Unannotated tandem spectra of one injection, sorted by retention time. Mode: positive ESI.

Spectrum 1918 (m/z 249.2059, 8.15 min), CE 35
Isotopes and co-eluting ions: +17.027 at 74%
mz[101.0118]=6,mz[115.0941]=32,mz[117.1074]=12,mz[173.0131]=100,mz[175.1187]=10,mz[230.9518]=11

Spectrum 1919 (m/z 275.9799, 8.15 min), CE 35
mz[161.1299]=10,mz[186.1843]=12,mz[188.0964]=12,mz[204.1654]=32,mz[212.0229]=13,mz[214.1200]=32,mz[230.0171]=65,mz[232.0861]=29,mz[234.9159]=13,mz[248.0573]=12,mz[252.9734]=14,mz[257.2492]=39,mz[257.9346]=100,mz[274.0466]=11

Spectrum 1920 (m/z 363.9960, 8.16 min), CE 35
mz[152.1706]=58,mz[230.0592]=48,mz[255.8644]=54,mz[272.9830]=53,mz[273.9895]=77,mz[296.8578]=72,mz[302.0256]=47,mz[303.8475]=38,mz[307.8573]=39,mz[318.0366]=40,mz[319.1331]=49,mz[320.0297]=79,mz[346.1292]=100,mz[347.0200]=38

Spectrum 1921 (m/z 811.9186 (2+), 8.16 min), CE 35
mz[666.2931]=11,mz[680.2452]=49,mz[681.0152]=20,mz[723.1680]=15,mz[736.7952]=100,mz[737.6550]=43,mz[788.5997]=24,mz[793.7037]=9,mz[802.1838]=11,mz[1066.4822]=8,mz[1164.5135]=9,mz[1165.5483]=18,mz[1166.5901]=8,mz[1222.5488]=8

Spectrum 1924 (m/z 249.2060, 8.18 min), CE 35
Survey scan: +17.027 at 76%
mz[101.0817]=5,mz[115.0237]=31,mz[117.1260]=11,mz[173.0630]=100,mz[175.0752]=8,mz[187.1017]=3,mz[203.0352]=4,mz[205.0542]=5,mz[231.0816]=15

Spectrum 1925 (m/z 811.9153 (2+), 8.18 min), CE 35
mz[666.4542]=18,mz[680.3699]=66,mz[681.3986]=7,mz[722.8167]=14,mz[736.7834]=100,mz[737.5435]=45,mz[788.3032]=23,mz[788.9633]=10,mz[793.6255]=11,mz[802.1796]=12,mz[1066.4889]=6,mz[1164.5599]=7,mz[1165.5249]=16,mz[1166.5488]=8

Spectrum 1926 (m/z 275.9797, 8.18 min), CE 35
mz[147.0453]=28,mz[165.1218]=14,mz[185.9271]=62,mz[187.9579]=15,mz[201.1369]=14,mz[202.1140]=13,mz[204.0494]=44,mz[213.8853]=100,mz[218.0893]=16,mz[230.2766]=60,mz[232.0722]=40,mz[234.9265]=74,mz[248.1498]=53,mz[258.1223]=70

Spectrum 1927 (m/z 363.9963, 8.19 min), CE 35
mz[152.1984]=30,mz[233.7756]=15,mz[256.0763]=14,mz[259.1197]=20,mz[273.1803]=19,mz[273.9988]=84,mz[304.1536]=44,mz[307.2069]=13,mz[318.0988]=14,mz[319.9521]=100,mz[340.7760]=20,mz[345.7729]=84,mz[346.3867]=15,mz[349.0097]=16

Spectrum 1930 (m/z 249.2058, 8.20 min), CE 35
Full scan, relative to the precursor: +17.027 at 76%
mz[115.0595]=33,mz[117.1161]=12,mz[173.0879]=100,mz[175.0698]=9,mz[202.9380]=4,mz[205.1594]=3,mz[230.9773]=13

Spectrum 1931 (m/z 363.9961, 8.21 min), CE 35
mz[152.0994]=14,mz[230.0008]=10,mz[258.0688]=10,mz[273.8830]=100,mz[283.7361]=11,mz[297.3399]=10,mz[301.9778]=29,mz[304.0316]=38,mz[314.9903]=9,mz[319.2239]=12,mz[319.9335]=41,mz[345.3420]=26,mz[346.1671]=76,mz[349.3739]=12

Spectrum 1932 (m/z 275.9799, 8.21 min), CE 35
mz[185.9848]=40,mz[189.0629]=12,mz[201.0974]=12,mz[203.8208]=31,mz[214.0067]=13,mz[215.1663]=15,mz[217.1239]=14,mz[229.9743]=100,mz[233.0997]=10,mz[234.9568]=16,mz[248.1464]=14,mz[255.0013]=11,mz[257.2786]=43,mz[257.9840]=89

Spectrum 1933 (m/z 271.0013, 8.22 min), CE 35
mz[147.1747]=30,mz[183.9991]=9,mz[211.1339]=18,mz[225.1259]=11,mz[226.9752]=21,mz[228.1708]=9,mz[229.2577]=31,mz[230.0047]=45,mz[235.1926]=12,mz[239.0947]=15,mz[247.9442]=8,mz[252.2611]=30,mz[253.1147]=100,mz[254.9959]=20

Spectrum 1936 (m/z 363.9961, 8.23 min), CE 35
mz[151.9455]=31,mz[217.1249]=15,mz[229.9373]=19,mz[248.0031]=19,mz[257.9032]=13,mz[274.0221]=100,mz[283.8435]=14,mz[301.2920]=16,mz[302.0475]=22,mz[303.8956]=33,mz[317.9029]=30,mz[320.0226]=75,mz[327.9609]=19,mz[345.8960]=94

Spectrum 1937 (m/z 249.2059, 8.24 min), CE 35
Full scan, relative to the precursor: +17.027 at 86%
mz[101.0675]=5,mz[114.9672]=33,mz[117.0063]=14,mz[172.9939]=100,mz[174.9412]=9,mz[202.9742]=4,mz[205.0708]=4,mz[230.9354]=11

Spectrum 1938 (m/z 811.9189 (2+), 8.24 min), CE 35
mz[666.4720]=14,mz[680.3022]=48,mz[681.1019]=19,mz[723.2693]=14,mz[736.8016]=100,mz[737.5303]=41,mz[788.5925]=28,mz[793.7992]=12,mz[802.2111]=10,mz[1066.5353]=7,mz[1164.5406]=8,mz[1165.5610]=17,mz[1166.6105]=7,mz[1222.6072]=8

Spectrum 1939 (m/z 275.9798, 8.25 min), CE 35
mz[147.0877]=11,mz[186.0696]=34,mz[187.1439]=10,mz[188.0168]=9,mz[203.9609]=17,mz[213.9890]=19,mz[229.8751]=100,mz[235.0359]=22,mz[248.0681]=18,mz[252.9490]=15,mz[254.7801]=13,mz[257.1762]=26,mz[258.0262]=41,mz[271.2710]=9

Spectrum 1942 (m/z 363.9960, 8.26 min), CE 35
mz[152.1329]=21,mz[259.9373]=11,mz[260.9944]=16,mz[274.0768]=100,mz[301.2059]=11,mz[301.9291]=35,mz[303.9510]=15,mz[317.7974]=12,mz[320.1838]=52,mz[321.0150]=10,mz[327.8055]=15,mz[331.9173]=19,mz[345.0178]=24,mz[346.2960]=53

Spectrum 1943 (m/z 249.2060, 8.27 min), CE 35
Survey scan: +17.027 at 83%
mz[101.1319]=6,mz[115.1326]=28,mz[117.0588]=13,mz[173.0494]=100,mz[175.1288]=6,mz[205.0842]=4,mz[230.9540]=9

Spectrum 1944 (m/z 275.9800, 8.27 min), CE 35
mz[147.1424]=15,mz[186.0377]=62,mz[201.0634]=10,mz[202.1931]=8,mz[204.0027]=59,mz[214.1617]=16,mz[216.0385]=8,mz[230.1358]=100,mz[231.2607]=11,mz[232.0758]=13,mz[233.0648]=19,mz[252.8174]=9,mz[257.2794]=37,mz[258.0208]=66

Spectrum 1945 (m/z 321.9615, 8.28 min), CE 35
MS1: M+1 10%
mz[277.9797]=100

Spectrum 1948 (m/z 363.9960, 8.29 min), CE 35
mz[228.9463]=12,mz[240.2624]=14,mz[273.9831]=96,mz[275.9232]=11,mz[302.0148]=31,mz[304.0310]=26,mz[309.0361]=12,mz[319.2687]=49,mz[320.0522]=100,mz[336.2362]=10,mz[340.3795]=12,mz[345.1046]=35,mz[346.0294]=62,mz[347.1539]=25

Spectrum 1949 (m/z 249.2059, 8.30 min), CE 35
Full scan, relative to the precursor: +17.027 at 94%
mz[101.0596]=7,mz[115.1227]=23,mz[117.0527]=10,mz[173.0797]=100,mz[174.9322]=7,mz[202.9553]=4,mz[205.1006]=5,mz[231.0406]=12

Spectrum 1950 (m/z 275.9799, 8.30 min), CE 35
mz[151.0999]=13,mz[159.9261]=11,mz[185.9088]=67,mz[191.1302]=12,mz[199.9666]=10,mz[203.8371]=24,mz[214.0514]=19,mz[220.1662]=19,mz[230.0198]=100,mz[235.0037]=39,mz[248.1998]=16,mz[258.1447]=98,mz[261.0120]=19,mz[267.1898]=13

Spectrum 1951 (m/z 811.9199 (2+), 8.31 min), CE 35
mz[666.3421]=14,mz[680.2836]=48,mz[681.0056]=21,mz[722.8757]=12,mz[723.6553]=6,mz[736.8637]=100,mz[737.5966]=35,mz[788.6108]=24,mz[793.7148]=9,mz[1066.4829]=7,mz[1164.5251]=7,mz[1165.5996]=18,mz[1166.5981]=6,mz[1222.6246]=8

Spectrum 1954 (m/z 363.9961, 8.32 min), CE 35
mz[152.1066]=18,mz[213.9761]=12,mz[229.1101]=9,mz[247.0319]=7,mz[258.0129]=18,mz[274.0582]=63,mz[302.0706]=14,mz[303.9391]=23,mz[317.9406]=11,mz[319.9236]=100,mz[323.1225]=16,mz[327.9360]=14,mz[336.1434]=10,mz[346.3348]=9

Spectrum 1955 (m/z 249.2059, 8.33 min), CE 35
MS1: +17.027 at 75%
mz[101.0725]=5,mz[115.0750]=29,mz[117.0895]=12,mz[173.0977]=100,mz[174.9774]=6,mz[203.0802]=3,mz[205.1080]=4,mz[230.8945]=13

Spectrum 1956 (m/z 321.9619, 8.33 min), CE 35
mz[259.9814]=4,mz[277.9731]=100,mz[303.9698]=3

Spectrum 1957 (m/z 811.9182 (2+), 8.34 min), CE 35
mz[666.4931]=12,mz[680.2333]=47,mz[681.0021]=22,mz[723.0890]=16,mz[736.8044]=100,mz[737.5068]=51,mz[788.5228]=29,mz[794.1805]=8,mz[802.0444]=10,mz[1066.5256]=8,mz[1164.4850]=9,mz[1165.5378]=20,mz[1166.5754]=8,mz[1222.6245]=6

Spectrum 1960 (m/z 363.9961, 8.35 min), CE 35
mz[152.1900]=7,mz[230.1640]=9,mz[247.0974]=8,mz[257.9076]=8,mz[274.0129]=100,mz[295.0572]=7,mz[302.0023]=8,mz[304.0848]=26,mz[318.1213]=10,mz[319.1711]=31,mz[319.9100]=41,mz[344.8159]=14,mz[345.8724]=35,mz[347.1121]=10

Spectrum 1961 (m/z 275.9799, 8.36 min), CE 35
mz[186.1651]=42,mz[203.9989]=33,mz[205.0926]=10,mz[212.0562]=12,mz[213.8281]=18,mz[230.0247]=100,mz[231.9886]=24,mz[235.0278]=10,mz[246.2579]=9,mz[248.0722]=17,mz[252.7238]=8,mz[255.0560]=11,mz[258.2228]=40,mz[262.1259]=17

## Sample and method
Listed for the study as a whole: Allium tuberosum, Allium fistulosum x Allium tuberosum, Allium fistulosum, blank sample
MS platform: LTQ-FT (Thermo Fisher Scientific)
Run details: cultivar: Nissatonegi; organism: Allium fistulosum; tissue: leaf
Dataset: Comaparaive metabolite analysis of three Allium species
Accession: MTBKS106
